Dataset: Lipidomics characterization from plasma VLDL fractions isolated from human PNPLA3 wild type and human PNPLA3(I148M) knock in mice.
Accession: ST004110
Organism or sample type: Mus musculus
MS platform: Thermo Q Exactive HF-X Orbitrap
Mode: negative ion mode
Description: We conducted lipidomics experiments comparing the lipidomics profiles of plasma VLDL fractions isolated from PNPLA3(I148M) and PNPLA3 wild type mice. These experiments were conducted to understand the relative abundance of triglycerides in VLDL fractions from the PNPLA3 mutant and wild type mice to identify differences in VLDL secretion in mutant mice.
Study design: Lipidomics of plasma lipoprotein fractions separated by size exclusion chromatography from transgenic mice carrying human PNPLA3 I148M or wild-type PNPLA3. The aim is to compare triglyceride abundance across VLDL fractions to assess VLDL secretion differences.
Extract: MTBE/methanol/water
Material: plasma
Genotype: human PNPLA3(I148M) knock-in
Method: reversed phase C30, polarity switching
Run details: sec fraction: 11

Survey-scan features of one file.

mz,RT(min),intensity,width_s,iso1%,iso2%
469.946,12.17,1.1e5,10,-,-
727.601,12.17,1.1e5,11,75,-
249.120,12.17,9.6e4,8,-,-
462.889,12.17,9.5e4,10,-,-
397.369,12.17,9.0e4,15,-,-
304.914,12.17,6.1e4,6,-,-
288.937,12.17,5.2e4,8,-,-
564.896,12.18,1.6e5,11,-,-
496.850,12.18,1.4e5,9,-,-
474.933,12.18,1.3e5,9,-,-
539.865,12.18,1.3e5,10,-,-
453.432,12.18,1.1e5,16,-,-
471.943,12.18,9.5e4,13,-,-
488.949,12.18,9.3e4,10,-,-
239.067,12.18,7.6e4,8,-,-
372.127,12.18,7.4e4,32,-,-
574.820,12.20,1.8e5,10,-,-
474.907,12.20,1.5e5,10,-,-
566.893,12.20,1.5e5,10,-,-
553.880,12.20,1.3e5,11,-,-
526.817,12.20,1.2e5,11,-,-
262.990,12.20,1.2e5,26,-,-
576.816,12.20,1.2e5,9,-,-
701.585,12.20,1.1e5,24,-,-
844.949,12.20,1.1e5,19,-,-
622.797,12.20,1.1e5,10,-,-
735.583,12.20,8.4e4,30,-,-
436.952,12.20,8.2e4,4,-,-
496.974,12.20,8.2e4,10,-,-
699.619,12.20,8.2e4,16,-,-
618.802,12.20,7.3e4,5,-,-
301.527,12.20,6.2e4,29,-,-
504.876,12.21,1.9e5,10,-,-
540.833,12.21,1.5e5,11,-,-
357.064,12.21,1.3e5,17,-,-
454.901,12.21,1.3e5,11,-,-
422.937,12.21,1.1e5,10,-,-
358.086,12.21,1.1e5,15,-,-
434.981,12.21,9.9e4,10,-,-
413.091,12.21,9.5e4,12,-,-
245.989,12.21,9.3e4,32,-,-
247.795,12.21,9.2e4,29,-,-
287.070,12.21,7.6e4,34,-,-
524.908,12.21,6.3e4,10,-,-
585.845,12.21,5.2e4,7,-,-
249.964,12.23,2.0e5,6,-,-
570.825,12.23,2.0e5,10,-,-
590.833,12.23,1.8e5,11,-,-
530.935,12.23,1.8e5,12,-,-
424.934,12.23,1.3e5,10,-,-
224.995,12.23,1.3e5,61,-,-
342.053,12.23,1.1e5,12,-,-
711.654,12.23,1.0e5,16,-,-
620.799,12.23,9.9e4,9,-,-
510.891,12.23,9.6e4,8,-,-
587.842,12.23,6.4e4,9,-,-
572.822,12.24,1.8e5,10,-,-
532.932,12.24,1.8e5,10,-,-
248.730,12.24,1.5e5,47,-,-
517.922,12.24,1.3e5,10,-,-
770.961,12.24,1.2e5,17,-,-
538.837,12.24,1.1e5,13,-,-
558.868,12.24,1.0e5,10,-,-
600.854,12.24,1.0e5,10,-,-
250.981,12.24,8.5e4,12,-,-
300.082,12.24,7.9e4,43,-,-
518.893,12.24,7.2e4,3,-,-
438.949,12.24,7.1e4,9,-,-
555.498,12.24,6.8e4,10,-,-
239.129,12.24,5.8e4,9,-,-
249.214,12.26,1.2e5,26,-,-
542.831,12.26,1.2e5,10,-,-
524.820,12.26,1.0e5,10,-,-
436.978,12.26,9.9e4,9,-,-
501.911,12.26,9.6e4,6,-,-
488.862,12.26,8.8e4,9,-,-
209.154,12.26,7.8e4,22,-,-
502.881,12.26,7.6e4,8,-,-
460.892,12.27,2.0e5,13,-,-
508.869,12.27,1.9e5,11,-,-
722.618,12.27,1.7e5,7,-,-
688.958,12.27,1.5e5,13,-,-
602.853,12.27,1.1e5,18,-,-
499.436,12.27,9.9e4,6,-,-
236.106,12.27,9.0e4,14,-,-
918.616,12.27,8.3e4,10,-,-
425.401,12.27,8.0e4,38,-,-
495.478,12.27,7.0e4,5,-,-
208.073,12.29,1.4e5,12,-,-
534.930,12.29,1.4e5,17,-,-
248.830,12.29,1.2e5,33,-,-
439.416,12.29,1.1e5,12,-,-
582.909,12.29,8.9e4,54,-,-
582.844,12.29,8.8e4,10,-,-
448.997,12.29,8.4e4,9,-,-
543.028,12.29,8.2e4,8,-,-
459.898,12.29,7.2e4,8,-,-
589.839,12.29,6.5e4,9,-,-
743.594,12.29,6.4e4,9,-,-
702.589,12.29,6.4e4,5,-,-
